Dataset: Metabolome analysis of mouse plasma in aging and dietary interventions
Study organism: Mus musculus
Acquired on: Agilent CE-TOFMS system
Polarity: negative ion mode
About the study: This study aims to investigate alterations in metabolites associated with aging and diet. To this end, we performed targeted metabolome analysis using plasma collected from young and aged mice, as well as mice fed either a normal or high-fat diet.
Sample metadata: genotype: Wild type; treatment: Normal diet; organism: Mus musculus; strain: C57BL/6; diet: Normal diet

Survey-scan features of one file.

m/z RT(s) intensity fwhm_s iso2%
66.004 943 1.3e3 6 -
144.995 944 2.5e3 48 -
121.278 945 2.1e3 9 -
121.316 945 2.1e3 6 -
61.308 946 2.1e3 4 -
61.454 947 1.8e3 5 -
121.623 947 1.7e3 9 -
59.931 947 7.7e3 9 -
121.342 947 2.0e3 5 -
92.553 947 1.8e3 7 -
58.829 948 4.2e3 7 -
194.988 948 3.3e3 19 -
60.835 948 2.7e3 6 -
89.027 948 1.6e3 7 -
61.591 949 1.6e3 5 -
62.024 949 2.5e3 5 -
106.024 949 1.8e3 7 -
120.682 950 3.0e3 6 -
59.954 951 7.3e3 7 -
92.314 951 3.3e3 7 -
62.089 951 1.4e3 4 -
123.993 952 1.7e3 4 -
152.059 953 1.6e3 21 -
58.891 953 4.0e3 5 -
61.417 953 1.8e3 9 -
118.546 953 1.7e3 6 -
58.971 954 4.3e3 4 -
58.457 954 1.6e3 3 -
92.301 955 3.4e3 11 -
106.021 955 1.8e3 19 -
118.812 955 1.6e3 6 -
59.895 956 8.2e3 7 -
60.184 956 6.7e3 22 -
118.122 956 1.9e3 3 -
92.358 957 3.0e3 12 -
91.037 957 2.3e3 11 -
92.564 957 1.7e3 5 -
167.019 957 2.9e3 11 -
61.135 957 2.6e3 6 -
118.501 957 2.0e3 4 -
121.547 958 1.8e3 7 -
60.166 959 6.8e3 18 -
179.019 959 2.6e3 11 -
120.919 959 2.6e3 7 -
59.913 960 7.8e3 5 -
61.363 960 2.0e3 8 -
60.319 961 5.3e3 6 -
92.262 961 3.7e3 5 -
118.198 961 2.0e3 6 -
89.024 961 1.6e3 6 -
60.220 961 6.2e3 5 -
179.015 961 2.5e3 9 -
58.771 962 4.4e3 5 -
62.032 962 2.4e3 4 -
118.704 962 1.8e3 5 -
60.726 963 3.2e3 5 -
194.994 963 3.0e3 5 -
61.089 963 2.9e3 7 -
124.035 963 2.1e3 40 -
66.000 963 1.5e3 27 -
61.176 964 2.4e3 5 -
106.021 964 1.8e3 6 -
60.355 965 5.0e3 6 -
60.881 965 2.6e3 5 -
118.451 965 1.9e3 7 -
118.932 965 1.7e3 3 -
60.184 967 6.5e3 9 -
60.256 967 5.9e3 6 -
120.804 967 2.7e3 5 -
118.267 967 1.9e3 3 -
60.323 967 5.4e3 4 -
58.784 967 4.0e3 5 -
120.689 968 3.3e3 9 -
122.041 969 2.6e3 6 -
120.971 969 2.4e3 9 -
61.345 969 1.9e3 5 -
89.027 969 1.6e3 11 -
122.112 969 1.4e3 5 -
60.763 969 2.9e3 3 -
144.990 969 2.7e3 11 -
60.450 970 4.2e3 5 -
75.980 970 2.2e3 75 -
61.655 970 1.5e3 7 -
58.967 971 4.2e3 5 -
121.342 971 2.1e3 6 -
61.217 971 2.1e3 6 -
72.994 971 1.5e3 55 -
61.792 971 1.4e3 7 -
121.406 971 1.9e3 7 -
60.949 972 2.4e3 6 -
120.172 973 7.2e3 16 -
60.206 973 6.3e3 6 -
60.654 973 3.3e3 5 -
106.025 973 1.9e3 15 -
61.568 973 1.7e3 4 -
60.409 974 4.5e3 3 -
59.913 975 7.8e3 7 -
120.625 975 3.2e3 6 -
121.572 975 1.6e3 5 -
92.637 975 1.6e3 11 -
61.290 976 2.3e3 4 -
118.539 976 2.0e3 13 -
58.669 977 4.0e3 6 -
58.882 977 3.9e3 5 -
146.044 977 3.5e3 11 -
121.290 977 2.1e3 5 -
121.790 977 1.4e3 5 -
60.166 978 6.8e3 17 -
60.396 978 4.6e3 7 -
62.027 978 2.2e3 5 -
118.147 978 1.9e3 7 -
75.980 979 2.3e3 116 -
144.995 979 2.8e3 49 -
294.981 980 2.5e3 33 -
118.957 980 1.7e3 6 -
120.516 981 3.9e3 5 -
137.047 981 2.1e3 355 -
60.206 981 6.5e3 6 -
92.576 981 1.7e3 9 -
92.196 982 4.6e3 3 -
120.945 982 2.5e3 9 -
118.755 983 1.8e3 5 -
682.024 983 1.5e3 13 -
60.147 983 7.2e3 6 -
60.600 983 3.4e3 5 -
92.548 983 1.7e3 5 -
60.292 984 5.4e3 10 -
120.682 984 3.1e3 5 -
62.031 984 2.3e3 8 -
121.630 984 1.5e3 5 -
58.937 985 4.5e3 3 -
92.358 985 3.0e3 17 -
61.801 985 1.4e3 5 -
118.640 985 1.7e3 9 -
60.672 986 3.3e3 3 -
118.843 986 1.4e3 6 -
89.027 987 1.4e3 6 -
118.818 987 1.7e3 7 -
118.046 989 1.7e3 6 -
60.513 989 4.0e3 7 -
58.945 990 4.6e3 5 -
194.988 990 3.3e3 25 -
92.470 990 2.1e3 5 -
150.047 990 1.7e3 29 -
61.199 991 2.2e3 5 -
92.269 991 3.6e3 5 -
61.112 991 2.6e3 7 -
117.971 991 1.7e3 5 -
92.313 992 3.3e3 4 -
119.885 993 7.4e3 4 -
60.409 993 4.6e3 7 -
58.686 993 4.0e3 5 -
120.676 993 3.1e3 9 -
195.052 994 3.0e3 4 -
294.988 994 2.3e3 5 -
121.637 994 1.6e3 7 -
121.675 995 1.5e3 7 -
92.291 995 3.5e3 9 -
122.979 995 2.6e3 9 -
389.105 995 2.3e3 11 -
118.198 995 2.0e3 3 -
118.932 995 1.7e3 9 -
61.828 995 1.4e3 8 -
92.162 996 5.9e3 6 -
60.736 997 2.9e3 6 -
196.046 997 2.5e3 13 -
61.481 997 1.8e3 10 -
60.518 998 3.9e3 5 -
92.514 998 2.1e3 5 -
92.559 998 1.8e3 5 -
61.541 998 1.7e3 7 -
123.985 998 1.3e3 7 -
60.184 999 6.5e3 8 -
58.953 999 4.7e3 5 -
60.772 999 2.9e3 9 -
89.027 999 1.4e3 8 -
120.172 999 7.3e3 13 -
124.035 999 1.9e3 11 -
256.049 999 1.8e3 13 -
60.831 1000 2.9e3 5 -
121.316 1000 2.0e3 10 -
118.235 1000 2.0e3 4 -
61.581 1000 1.6e3 4 -
121.540 1000 1.6e3 7 -
92.263 1001 3.7e3 6 -
60.654 1001 3.4e3 13 -
118.653 1001 1.7e3 3 -
60.740 1001 3.0e3 4 -
58.492 1001 2.0e3 7 -
154.999 1001 1.9e3 7 -
92.257 1002 3.8e3 6 -
92.336 1002 2.9e3 5 -
106.025 1003 1.7e3 9 -
61.162 1004 2.5e3 5 -
58.824 1005 4.0e3 7 -
120.817 1005 2.7e3 11 -
294.981 1005 2.0e3 13 -
344.982 1005 1.4e3 6 -
120.663 1006 3.3e3 4 -
118.678 1006 1.7e3 6 -
92.195 1007 4.3e3 5 -
92.313 1007 3.2e3 7 -
60.726 1007 2.9e3 4 -
666.024 1007 1.6e3 291 -
60.166 1008 6.9e3 9 -
60.781 1008 2.8e3 4 -
91.036 1008 1.4e3 9 -
77.023 1008 1.4e3 7 -
118.818 1009 1.5e3 7 -
121.752 1009 1.4e3 5 -
60.296 1010 5.3e3 4 -
58.784 1010 4.2e3 6 -
94.992 1010 2.1e3 83 -
61.568 1010 1.6e3 6 -
121.720 1010 1.5e3 4 -
118.881 1010 1.5e3 6 -
61.677 1010 1.5e3 7 -
58.766 1011 4.1e3 5 -
233.069 1011 4.9e3 14 -
194.993 1011 3.1e3 5 -
60.708 1011 3.1e3 7 -
92.335 1011 2.9e3 5 -
61.705 1011 1.5e3 6 -
178.058 1011 1.4e3 11 -
344.977 1012 1.6e3 65 -
124.035 1012 1.5e3 6 -
682.026 1012 1.4e3 42 -
60.645 1013 3.4e3 6 -
134.044 1013 2.9e3 65 -
60.482 1015 4.1e3 5 -
118.780 1015 1.8e3 6 -
178.063 1015 1.5e3 14 -
58.695 1015 4.1e3 5 -
118.393 1016 1.8e3 6 -
61.609 1017 1.6e3 5 -
344.982 1017 1.4e3 7 -
92.161 1017 5.6e3 7 -
60.432 1017 4.5e3 6 -
60.944 1018 2.4e3 5 -
118.109 1018 2.0e3 15 -
61.545 1019 1.8e3 5 -
92.196 1020 5.2e3 6 -
120.536 1020 3.7e3 6 -
118.172 1020 1.9e3 6 -
121.380 1021 2.0e3 8 -
77.022 1021 1.3e3 11 -
119.827 1021 8.5e3 4 -
120.446 1021 4.3e3 6 -
60.962 1021 2.5e3 7 -
294.981 1021 2.2e3 57 -
61.878 1021 1.3e3 3 -
118.831 1022 1.6e3 4 -
344.976 1022 1.5e3 10 -
121.913 1022 1.4e3 5 -
62.167 1022 1.3e3 11 -
61.299 1023 2.0e3 5 -
58.971 1023 4.2e3 5 -
60.586 1023 3.4e3 5 -
123.990 1023 1.6e3 9 -
122.046 1024 2.8e3 6 -
92.436 1024 2.4e3 7 -
89.026 1024 1.5e3 27 -
73.030 1024 1.3e3 69 -
60.166 1025 6.7e3 11 -
58.669 1025 3.9e3 3 -
92.341 1025 3.1e3 5 -
121.444 1025 1.9e3 8 -
124.040 1025 1.6e3 5 -
60.206 1026 6.4e3 4 -
94.017 1026 4.3e3 40 -
106.024 1026 2.0e3 71 -
60.184 1027 6.9e3 17 -
120.740 1027 3.0e3 7 -
121.278 1027 2.2e3 10 -
194.988 1027 3.4e3 22 -
60.835 1027 2.6e3 9 -
58.642 1028 3.8e3 9 -
60.581 1029 3.7e3 5 -
124.035 1029 1.6e3 4 -
60.926 1030 2.5e3 7 -
118.463 1030 1.8e3 5 -
72.996 1030 1.5e3 70 -
60.663 1031 3.3e3 9 -
150.047 1031 1.7e3 26 -
118.514 1032 1.9e3 6 -
61.783 1032 1.5e3 7 -
60.563 1033 3.6e3 9 -
121.214 1033 2.2e3 5 -
118.229 1033 2.0e3 7 -
77.023 1033 1.4e3 19 -
94.015 1033 4.2e3 5 -
60.482 1033 4.1e3 4 -
682.028 1033 1.4e3 11 -
123.992 1034 1.8e3 17 -
152.063 1035 1.6e3 11 -
61.362 1036 1.9e3 7 -
121.495 1036 1.8e3 7 -
61.700 1036 1.5e3 6 -
61.276 1037 2.1e3 9 -
118.071 1037 1.8e3 12 -
120.503 1037 3.9e3 5 -
60.753 1037 3.0e3 5 -
118.134 1037 2.0e3 9 -
118.938 1038 1.7e3 3 -
120.727 1039 3.0e3 4 -
60.763 1040 3.0e3 7 -
61.094 1040 2.9e3 6 -
344.976 1040 1.6e3 49 -
61.435 1041 1.8e3 4 -
60.459 1042 4.2e3 5 -
121.598 1042 1.6e3 8 -
65.999 1042 1.5e3 41 -
121.912 1042 1.4e3 6 -
91.035 1043 1.6e3 4 -
180.087 1043 1.4e3 633 -
60.559 1043 3.6e3 5 -
118.425 1043 2.1e3 5 -
118.400 1043 1.9e3 4 -
61.892 1043 1.4e3 3 -
60.166 1044 7.0e3 7 -
58.820 1044 4.1e3 5 -
92.313 1044 3.5e3 12 -
120.855 1044 2.6e3 4 -
120.977 1044 2.5e3 5 -
141.014 1044 1.4e3 12 -
60.921 1045 2.5e3 5 -
58.695 1045 4.1e3 13 -
94.991 1045 1.9e3 27 -
121.611 1045 1.6e3 7 -
152.059 1046 1.7e3 88 -
61.751 1046 1.5e3 7 -
682.022 1046 1.3e3 7 -
60.202 1047 6.6e3 7 -
118.046 1047 1.9e3 7 -
118.342 1047 1.9e3 4 -
121.547 1047 1.6e3 5 -
60.600 1048 3.6e3 6 -
61.226 1048 2.3e3 5 -
61.162 1048 2.3e3 5 -
123.993 1048 1.6e3 8 -
60.184 1049 6.7e3 20 -
120.465 1049 4.1e3 5 -
144.995 1049 2.8e3 51 -
194.988 1050 3.3e3 47 -
120.676 1050 3.1e3 4 -
118.482 1050 1.8e3 4 -
92.223 1051 4.1e3 8 -
94.017 1052 4.3e3 23 -
118.412 1052 1.8e3 5 -
121.649 1052 1.5e3 8 -
61.664 1052 1.5e3 8 -
61.636 1053 1.7e3 9 -
61.527 1053 1.6e3 5 -
150.047 1053 1.5e3 9 -
60.726 1053 3.0e3 7 -
121.970 1054 1.4e3 11 -
59.940 1055 7.7e3 5 -
121.720 1055 1.4e3 7 -
61.746 1055 1.5e3 6 -
118.907 1058 1.5e3 7 -
119.974 1059 6.6e3 5 -
62.031 1059 2.5e3 7 -
123.993 1059 1.5e3 3 -
92.224 1059 4.0e3 5 -
118.223 1059 2.1e3 6 -
61.363 1059 1.9e3 4 -
121.880 1059 1.3e3 6 -
118.729 1060 1.5e3 7 -
89.026 1060 1.4e3 45 -
121.476 1061 1.7e3 5 -
141.014 1061 1.5e3 3 -
121.290 1062 2.1e3 3 -
59.895 1063 8.3e3 8 -
120.172 1063 6.9e3 15 -
118.761 1063 1.5e3 6 -
61.563 1064 1.6e3 5 -
121.201 1065 2.3e3 6 -
152.063 1065 1.5e3 4 -
58.704 1066 4.3e3 5 -
118.450 1066 1.8e3 4 -
157.125 1066 1.5e3 16 -
61.856 1066 1.4e3 9 -
61.952 1066 1.3e3 7 -
60.166 1066 6.7e3 17 -
120.446 1066 4.5e3 4 -
120.893 1066 2.5e3 9 -
123.994 1066 1.8e3 5 -
121.142 1067 2.7e3 7 -
120.472 1068 4.0e3 5 -
92.313 1068 3.2e3 5 -
72.993 1068 1.4e3 7 -
120.306 1069 4.9e3 6 -
61.108 1069 3.0e3 11 -
144.995 1069 2.5e3 23 -
121.432 1069 1.8e3 7 -
61.481 1069 1.7e3 3 -
92.341 1070 3.1e3 6 -
118.191 1070 2.2e3 5 -
61.244 1070 2.1e3 5 -
62.066 1070 1.5e3 7 -
